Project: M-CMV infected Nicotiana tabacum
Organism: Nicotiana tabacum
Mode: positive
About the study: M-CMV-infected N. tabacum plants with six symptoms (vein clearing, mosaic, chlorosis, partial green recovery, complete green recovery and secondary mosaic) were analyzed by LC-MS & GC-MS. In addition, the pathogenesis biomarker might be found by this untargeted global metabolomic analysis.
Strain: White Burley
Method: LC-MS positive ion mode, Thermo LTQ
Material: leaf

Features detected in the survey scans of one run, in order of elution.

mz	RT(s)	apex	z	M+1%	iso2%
250.7	34	3.3e5	1	25	15
219.9	34	2.6e5	-	-	-
156.1	34	1.9e5	-	-	-
194.1	34	1.5e5	-	-	-
248.0	34	1.0e5	-	-	-
264.1	34	8.5e4	-	-	-
152.0	35	8.2e5	-	-	-
184.6	35	6.4e5	-	-	-
248.7	35	2.0e5	-	-	-
192.8	35	1.1e5	-	-	-
138.1	35	8.5e5	-	-	-
164.2	35	1.1e5	-	-	-
186.7	37	8.6e4	-	-	-
321.0	37	1.4e5	-	-	-
404.8	37	9.3e4	-	-	-
170.9	38	2.2e5	-	-	-
544.6	38	1.5e5	-	-	-
168.8	38	1.4e6	-	-	-
206.9	38	1.1e6	1	4	19
290.9	38	9.1e5	-	-	-
374.7	38	5.3e5	1	6	-
542.7	38	4.6e5	-	-	-
458.7	38	3.6e5	-	-	-
293.0	38	2.9e5	-	-	-
626.7	38	1.6e5	1	30	-
376.8	38	1.6e5	-	-	-
84.9	38	1.4e5	-	-	-
461.0	38	1.2e5	-	-	-
526.7	38	8.8e4	1	17	-
282.8	38	1.2e5	-	-	-
112.0	38	1.0e5	-	-	-
534.7	38	1.0e5	1	18	-
189.2	38	9.8e4	-	-	-
450.9	38	8.3e4	-	-	-
112.9	39	3.1e5	1	8	-
177.1	39	2.5e5	-	-	-
280.9	39	1.9e5	-	-	-
196.9	39	1.8e5	-	-	-
219.1	39	1.6e5	-	-	-
114.9	39	1.5e5	-	-	-
325.3	39	1.1e5	-	-	-
198.9	39	1.1e5	-	-	-
175.1	39	8.7e4	-	-	-
185.0	39	5.1e5	1	11	-
132.9	39	3.9e5	-	-	-
172.0	39	1.0e5	-	-	-
104.0	39	4.6e6	1	6	5
147.1	39	3.1e6	-	-	-
134.0	39	4.7e5	-	-	-
225.1	39	2.5e5	-	-	-
90.0	39	1.5e5	-	-	-
226.1	39	1.5e5	1	11	-
120.0	40	2.7e5	-	-	-
375.0	40	1.3e5	-	-	-
170.1	41	6.4e5	-	-	-
357.1	41	3.9e5	1	16	-
202.0	41	2.5e5	1	15	-
188.0	41	2.2e5	-	-	-
339.2	41	1.9e5	1	15	9
356.1	41	1.8e5	-	-	-
334.9	41	8.7e4	1	24	-
148.0	41	1.2e6	1	8	-
205.1	42	1.0e6	1	11	5
204.1	42	1.7e5	-	-	-
356.3	42	1.3e5	-	-	-
169.1	42	3.7e5	-	-	-
163.0	42	3.1e5	-	-	-
198.0	42	6.4e5	1	8	4
309.2	42	1.1e5	1	32	7
145.0	42	1.0e5	-	-	-
137.0	43	1.3e5	-	-	-
118.0	43	4.3e5	-	-	-
242.1	43	2.4e5	1	12	-
138.0	44	2.1e5	1	16	-
191.1	44	1.3e5	-	-	-
374.3	44	1.6e5	-	-	-
93.0	44	1.5e5	1	6	3
231.0	45	1.2e5	1	14	-
116.0	45	1.1e6	1	12	-
86.0	45	6.3e5	1	8	-
434.1	45	4.3e5	1	18	5
416.9	45	1.9e5	1	13	3
234.1	45	9.0e4	-	-	-
193.0	46	4.0e5	1	10	-
98.0	46	3.4e5	-	-	-
272.1	46	3.4e5	1	10	-
226.1	46	2.4e5	1	11	-
286.1	47	4.8e5	1	19	-
118.1	48	1.7e5	-	-	-
89.0	48	3.0e5	-	-	-
225.0	48	1.0e5	-	-	-
210.0	48	2.7e6	1	9	2
131.0	48	8.8e5	1	8	-
274.2	48	1.3e5	1	15	-
242.0	49	1.7e5	1	10	11
174.1	49	2.8e5	-	-	-
175.1	49	2.3e5	1	12	-
360.1	49	5.5e5	1	13	4
335.2	50	1.9e5	1	12	5
255.1	50	5.2e5	1	13	3
